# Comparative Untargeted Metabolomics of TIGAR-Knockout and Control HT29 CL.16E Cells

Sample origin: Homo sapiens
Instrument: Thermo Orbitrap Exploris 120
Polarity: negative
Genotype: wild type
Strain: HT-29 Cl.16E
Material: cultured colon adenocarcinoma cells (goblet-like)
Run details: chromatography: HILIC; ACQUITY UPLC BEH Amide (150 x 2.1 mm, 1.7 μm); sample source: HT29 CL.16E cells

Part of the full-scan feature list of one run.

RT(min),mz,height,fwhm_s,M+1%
5.27,343.0687,6.4e5,3,-
5.27,666.0848,5.2e5,4,-
5.28,419.0544,5.0e6,3,11
5.28,258.0385,3.2e6,2,-
5.28,621.0852,2.3e6,4,23
5.28,189.0517,6.9e5,2,-
5.28,733.0896,4.9e5,2,-
5.28,388.0550,4.6e6,2,12
5.28,711.1074,2.6e6,2,22
5.28,164.9550,2.3e6,2,-
5.28,289.0678,2.0e6,2,9
5.28,322.0445,1.3e6,2,10
5.28,409.0654,8.1e5,5,-
5.28,635.1219,5.1e5,2,-
5.28,387.0346,5.6e6,2,9
5.28,271.0572,3.1e6,4,-
5.28,212.9806,1.6e6,2,-
5.28,98.9643,1.0e6,2,-
5.28,290.0882,8.0e5,2,16
5.29,133.0143,2.1e6,2,-
5.29,254.9112,8.2e5,4,-
5.29,330.8922,8.1e5,4,-
5.29,319.0162,4.8e5,6,-
5.29,156.9268,1.7e6,2,-
5.29,175.9369,1.6e6,4,-
5.29,176.9332,1.2e6,4,-
5.29,253.9143,1.0e6,4,22
5.30,664.0907,4.0e6,4,22
5.30,195.9269,7.2e5,2,-
5.30,79.9572,5.7e5,1,-
5.30,196.8853,5.5e5,3,-
5.30,216.9094,3.2e6,2,-
5.30,236.8837,1.3e6,2,-
5.30,97.9595,1.3e6,3,-
5.30,176.9169,6.2e5,2,-
5.30,259.8395,4.8e5,2,-
5.31,196.9233,3.9e6,2,-
5.31,606.0743,2.3e6,2,18
5.31,196.9317,8.1e5,2,-
5.31,138.9801,7.0e5,1,-
5.32,475.0808,3.7e6,2,16
5.32,451.0444,2.8e6,2,10
5.32,118.9421,1.3e6,3,-
5.32,146.0459,8.4e5,2,-
5.32,326.9793,2.6e6,2,10
5.32,198.0327,2.0e6,6,-
5.32,432.9934,1.1e6,1,-
5.32,85.0295,8.6e5,3,-
5.32,684.9969,7.0e5,1,-
5.32,311.0288,6.7e5,3,-
5.32,399.0952,6.7e5,3,-
5.32,562.0920,6.1e5,3,-
5.32,375.0587,5.2e5,1,-
5.33,470.9782,3.7e6,1,12
5.33,420.9956,1.6e6,2,-
5.33,129.0194,6.2e5,2,-
5.33,663.0154,5.8e5,2,-
5.33,323.0287,2.5e6,3,9
5.33,691.1651,2.4e6,2,23
5.33,522.0418,1.4e6,2,16
5.33,488.9887,1.4e6,2,-
5.33,667.1287,1.3e6,2,25
5.33,136.9645,9.8e5,2,-
5.33,663.0860,8.2e5,2,-
5.33,259.0130,5.4e5,2,-
5.33,215.0673,4.7e5,3,-
5.33,282.0203,5.5e6,2,17
5.33,879.0991,4.5e6,2,27
5.33,111.0200,2.0e6,2,-
5.33,453.0202,1.7e6,2,12
5.33,143.0462,5.5e5,3,-
5.33,240.9755,4.7e5,2,-
5.34,412.9691,4.9e6,3,11
5.34,587.0297,3.5e6,3,17
5.34,131.0462,1.8e6,1,-
5.34,314.0416,1.3e6,3,-
5.34,901.0808,8.2e5,2,27
5.34,643.0250,7.1e5,2,-
5.34,603.0041,7.0e5,2,-
5.34,637.0799,6.2e5,2,-
5.34,687.0624,4.0e6,2,21
5.34,168.9908,3.6e6,1,5
5.34,453.0314,3.5e6,2,13
5.34,202.0788,3.3e6,6,16
5.34,335.0263,2.5e6,3,-
5.34,138.9801,1.9e6,2,-
5.34,512.9983,1.7e6,2,15
5.34,543.0089,1.3e6,2,16
5.34,649.0778,8.3e5,2,25
5.34,880.1743,7.9e5,2,39
5.34,635.1390,6.9e5,3,29
5.34,259.0572,6.5e5,4,-
5.34,485.0577,5.6e5,2,-
5.34,350.9996,5.2e5,3,-
5.34,535.0371,5.0e5,2,-
5.35,543.0633,1.5e6,2,-
5.35,490.9466,7.7e5,2,-
5.35,174.9469,7.3e5,3,-
5.35,268.9160,5.0e5,2,-
5.35,167.9972,4.9e5,2,-
5.35,166.9751,4.8e5,4,-
5.35,132.0302,3.4e6,2,-
5.35,164.9550,2.7e6,6,-
5.35,337.0350,7.9e5,5,-
5.35,392.0244,7.9e5,3,-
5.35,373.0105,5.4e5,3,-
5.35,309.0400,5.0e5,4,-
5.35,474.0586,4.8e5,2,-
5.36,168.9908,5.5e6,2,3
5.36,130.0509,4.0e6,2,-
5.36,246.9681,2.2e6,2,-
5.36,228.9575,1.9e6,2,-
5.36,229.0119,1.8e6,3,-
5.36,302.0453,1.1e6,5,13
5.36,618.1122,7.9e5,2,21
5.36,211.0014,6.0e5,2,-
5.36,755.0745,2.9e6,2,21
5.36,194.9058,2.1e6,4,-
5.36,468.9987,1.2e6,3,14
5.36,150.9802,8.2e5,2,-
5.36,467.0794,6.4e5,2,-
5.36,324.9455,6.3e5,2,-
5.36,77.9696,6.2e5,34,-
5.36,579.0710,5.1e5,3,-
5.37,132.0302,4.0e6,2,-
5.37,320.0559,1.9e6,9,12
5.37,114.0197,1.8e6,4,-
5.37,138.9802,1.7e6,2,-
5.37,377.0331,1.5e6,2,24
5.37,216.9575,7.6e5,3,-
5.37,614.1003,5.4e5,2,-
5.37,113.0357,3.6e6,5,6
5.37,114.0561,1.2e6,2,-
5.37,115.0037,1.0e6,4,-
5.37,608.0973,7.5e5,3,19
5.37,300.0490,3.5e6,2,8
5.37,343.0906,1.5e6,3,18
5.37,735.1159,5.7e5,2,-
5.38,192.0179,3.4e6,1,-
5.38,524.0800,2.0e6,2,14
5.38,176.9359,1.2e6,1,-
5.38,777.1590,1.1e6,4,23
5.38,237.0075,7.9e5,2,-
5.38,101.0244,6.3e5,7,-
5.39,112.0517,2.0e6,11,-
5.39,133.0143,3.1e6,4,-
5.39,582.1697,5.2e5,2,-
5.40,192.0179,6.0e6,1,-
5.40,363.0793,7.4e5,4,-
5.41,341.0974,4.7e6,2,11
5.41,472.1672,3.2e6,2,12
5.41,814.2728,2.1e6,2,19
5.41,945.3417,1.3e6,2,34
5.41,603.2370,1.3e6,2,17
5.41,283.1137,1.0e6,2,-
5.41,734.3064,7.6e5,2,29
5.41,683.2032,3.5e6,2,20
5.41,176.9359,3.4e6,2,-
5.41,632.2043,2.9e6,3,25
5.41,511.0738,4.9e5,5,-
5.42,894.2389,3.3e6,2,21
5.42,1025.3079,1.6e6,2,26
5.42,574.1158,1.0e6,3,16
5.42,158.9253,8.8e5,4,-
5.42,250.0210,6.7e5,4,-
5.42,211.0256,5.7e5,3,-
5.42,959.7733,5.3e5,2,59
5.42,705.1856,5.2e5,2,-
5.42,494.1491,5.1e5,2,-
5.42,112.0516,5.4e6,2,-
5.42,120.9809,3.8e6,4,-
5.42,271.9844,5.4e5,2,-
5.42,364.0816,4.9e5,2,-
5.42,176.9359,4.0e6,2,-
5.42,501.0305,2.8e6,2,9
5.42,403.0534,1.5e6,3,15
5.42,934.2221,6.0e5,2,-
5.42,785.1522,5.7e5,4,26
5.42,200.9472,5.6e5,2,-
5.43,843.1357,5.1e6,2,21
5.43,974.2049,2.9e6,2,26
5.43,70.2337,1.0e6,2,-
5.43,614.0894,9.1e5,2,14
5.43,868.6873,6.3e5,2,17
5.43,908.6707,4.7e5,2,-
5.43,446.0702,8.7e5,2,-
5.43,198.9581,6.4e5,4,-
5.44,443.0459,1.7e6,5,15
5.44,654.0823,1.3e6,2,19
5.44,565.0974,1.0e6,2,16
5.44,776.1331,9.5e5,2,-
5.44,311.9769,7.8e5,4,-
5.44,865.1179,6.4e5,2,22
5.44,481.0308,6.1e5,3,-
5.44,167.5217,5.9e5,1,-
5.44,176.5270,5.4e5,2,-
5.44,259.0572,4.9e5,2,-
5.44,232.0105,2.8e6,5,6
5.44,288.0059,9.5e5,6,-
5.44,80.9651,7.0e5,2,-
5.45,198.0327,1.5e6,4,-
5.45,300.0490,3.6e6,2,8
5.45,194.9058,1.8e6,1,-
5.45,376.0426,8.7e5,2,-
5.45,355.0584,5.7e5,3,-
5.45,218.0128,5.3e5,2,-
5.46,104.0353,4.4e6,3,5
5.46,236.0234,2.6e6,2,10
5.46,183.9675,1.6e6,10,-
5.46,191.0197,1.3e6,6,-
5.46,391.0211,1.2e6,2,-
5.46,608.0975,1.1e6,4,23
5.46,336.0509,7.6e5,3,-
5.46,378.0257,5.7e5,2,-
5.46,636.1201,5.2e5,1,-
5.46,338.0665,2.3e6,3,10
5.46,425.0840,2.0e6,1,8
5.46,115.0037,1.6e6,4,-
5.46,275.0885,1.5e6,2,13
5.46,136.9645,6.8e5,3,-
5.46,214.9419,6.2e5,4,-
5.46,145.0619,5.6e5,4,-
5.46,241.0467,5.4e5,3,-
5.47,131.0462,5.6e6,3,-
5.47,133.0143,3.7e6,2,-
5.47,132.0302,3.6e6,2,4
5.47,114.0197,1.2e6,4,-
5.47,89.0244,8.5e5,34,-
5.47,640.1401,7.4e5,1,-
5.47,315.9970,5.2e5,2,-
5.47,294.0150,4.8e5,2,-
5.47,104.0353,5.4e6,2,4
5.47,290.0994,2.9e6,2,14
5.47,114.0561,1.0e6,21,-
5.47,252.0045,7.2e5,2,-
5.47,368.0834,6.0e5,2,-
5.47,172.9579,6.0e5,6,-
5.47,171.0064,5.5e5,3,-
5.47,305.0641,5.3e5,3,-
5.47,252.0626,5.1e5,3,-
5.47,195.0510,5.1e5,3,-
5.47,621.2210,4.9e5,1,-
5.47,224.0677,4.8e5,4,-
5.47,78.9581,4.8e5,2,-
5.47,429.1041,5.7e6,2,12
5.47,130.0510,4.3e6,1,-
5.47,140.0118,4.0e6,2,-
5.47,236.0305,3.5e6,2,5
5.47,164.9550,2.8e6,6,-
5.47,152.9958,2.6e6,2,-
5.47,451.0861,2.5e6,2,12
5.47,112.9611,1.9e6,7,-
5.47,313.9739,1.2e6,2,-
5.47,519.1166,1.1e6,2,-
5.47,228.0643,1.0e6,2,-
5.47,331.0719,7.0e5,2,-
5.47,859.2160,6.9e5,1,-
5.47,550.1837,5.7e5,2,-
5.47,467.0600,5.0e5,2,-
5.47,196.9942,4.9e5,3,-
5.47,286.0504,4.8e5,3,-
5.48,88.9880,1.1e6,1,-
5.48,304.0371,1.1e6,3,30
5.48,666.1425,5.3e5,1,-
5.48,194.9058,3.4e6,2,-
5.48,133.0143,3.0e6,1,6
5.48,174.9468,1.6e6,1,-
5.48,215.0457,7.5e5,2,-
5.48,339.1993,6.8e5,6,-
5.48,580.1026,5.6e5,2,-
5.48,378.1084,5.6e5,2,-
5.48,243.0622,5.3e5,2,-
5.48,116.9285,5.2e5,3,-
5.49,130.0510,3.1e6,2,-
5.49,154.9751,1.4e6,1,-
5.49,196.8947,1.1e6,1,-
5.49,549.0632,6.0e5,1,-
5.49,512.5736,5.8e5,5,-
5.49,597.0813,5.0e5,2,-
5.49,312.0256,2.6e6,2,9
5.49,334.0075,2.1e6,2,-
5.49,309.0399,6.2e5,5,21
5.49,506.0235,5.9e5,2,-
5.50,234.9137,1.7e6,4,-
5.50,306.0402,1.6e6,6,-
5.50,168.9909,1.5e6,3,-
5.50,273.0381,1.3e6,2,-
5.50,138.9802,1.2e6,7,-
5.50,438.0205,1.1e6,2,-
5.50,553.0552,9.3e5,2,-
5.50,606.0741,8.6e5,1,-
5.50,136.9646,8.5e5,2,-
5.50,274.8723,6.1e5,2,-
5.50,565.0480,5.9e5,1,-
5.50,431.9840,5.7e5,2,-
5.50,199.0013,5.1e5,4,-
5.50,242.9911,5.1e5,2,-
5.50,577.0115,3.1e6,2,20
5.50,211.0014,1.5e6,3,-
5.50,460.9654,8.5e5,1,-
5.50,410.0019,4.9e5,2,-
5.51,446.9496,7.9e5,2,-
5.51,388.9440,3.2e6,2,-
5.51,507.9792,7.4e5,2,-
5.51,229.0119,3.2e6,3,8
5.51,178.8843,1.4e6,2,-
5.51,439.0854,6.6e5,2,-
5.51,118.9516,5.5e5,6,-
5.52,341.1084,8.7e5,2,-
5.52,117.0194,7.4e5,3,-
5.52,326.9889,6.9e5,3,-
5.52,453.0177,4.8e5,2,-
5.52,632.0948,4.8e5,2,-
5.53,431.0356,5.4e5,2,-
5.53,76.9700,5.2e6,1,-
5.53,88.0404,5.1e6,2,-
5.54,236.9027,4.4e6,3,-
5.54,112.9611,1.9e6,11,-
5.54,178.8843,1.7e6,3,-
5.54,272.0889,1.3e6,4,13
5.54,98.9738,1.3e6,2,-
5.54,197.8950,1.1e6,4,16
5.54,708.0900,7.5e5,4,26
5.54,74.0247,3.0e6,1,-
5.54,553.0916,1.4e6,2,19
5.55,216.9284,4.9e6,3,-
5.55,174.9469,4.8e6,4,-
5.55,588.0751,3.2e6,3,14
5.55,198.9179,2.8e6,6,-
5.55,505.9788,2.0e6,3,15
5.55,253.0466,1.5e6,4,-
5.55,158.9159,1.5e6,3,-
5.55,305.5508,1.2e6,3,26
5.55,330.8794,1.2e6,8,-
5.55,338.0487,8.7e5,4,-
5.55,296.8948,7.9e5,7,-
5.55,127.0513,7.8e5,3,-
5.55,295.5476,6.6e5,4,30
5.55,434.8638,6.5e5,2,-
5.55,308.0055,6.5e5,9,-
5.55,337.0171,6.0e5,3,-
5.55,436.8274,5.9e5,5,-
5.55,532.8409,4.8e5,2,-
5.55,164.9550,2.4e6,6,-
5.55,135.9451,1.2e6,5,-
5.55,261.0728,7.3e5,3,-
5.55,303.0294,6.7e5,3,-
5.56,581.1342,1.2e6,4,-
5.56,534.8047,5.2e5,5,-
5.56,102.0560,3.8e6,1,-
5.56,184.9856,2.9e6,2,6
5.56,393.1080,8.6e5,3,18
5.56,300.0490,6.0e5,2,-
5.56,74.0247,1.8e6,1,-
5.56,401.0152,6.8e5,2,-
5.57,254.9004,6.1e5,3,-
5.57,652.7558,5.0e5,7,-
5.57,184.9857,3.0e6,2,6
5.57,310.9576,1.7e6,2,-
5.57,252.9520,1.6e6,4,-
5.57,232.9024,6.1e5,8,-
5.57,398.0528,5.5e5,2,-
5.57,252.4858,4.9e5,3,-
5.58,229.0466,6.4e5,3,-
5.58,787.8943,5.8e5,2,-
5.58,406.5423,5.8e5,4,-
5.59,166.9751,2.2e6,3,-
5.59,84.4537,1.4e6,1,-
5.59,577.0114,9.2e5,3,-
5.59,84.0455,5.8e5,3,-
5.59,156.9364,4.8e5,6,-
5.60,174.9469,5.6e6,5,-
5.60,412.8693,1.2e6,6,-
5.60,178.9402,1.6e6,5,-
5.60,880.0375,6.2e5,2,-
5.60,782.0611,5.3e5,2,-
5.60,119.0170,4.9e6,5,-
5.60,202.0788,3.7e6,7,15
5.60,390.8998,3.1e6,6,-
5.60,84.4537,2.1e6,2,-
5.60,956.0322,2.1e6,2,29
5.60,73.5673,9.0e5,2,-
5.60,95.3401,6.0e5,2,-
5.61,488.8770,1.6e6,5,-
5.61,638.0307,1.6e6,3,-
5.61,196.9507,1.6e6,6,-
5.61,121.0407,1.5e6,2,-
5.61,203.0866,1.2e6,11,-
5.61,610.7996,1.5e6,7,-
5.61,196.9761,1.3e6,3,-
5.61,510.8590,9.8e5,6,-
5.61,586.8542,9.3e5,5,-
5.62,198.0327,2.1e6,9,-
5.62,216.9284,4.2e6,5,-
5.62,428.8558,9.3e5,8,-
5.62,405.9819,6.8e5,2,-
5.62,173.0091,6.1e5,2,-
5.63,334.8797,4.5e6,9,-
5.63,412.8819,3.7e6,6,-
5.63,178.9402,1.8e6,3,-
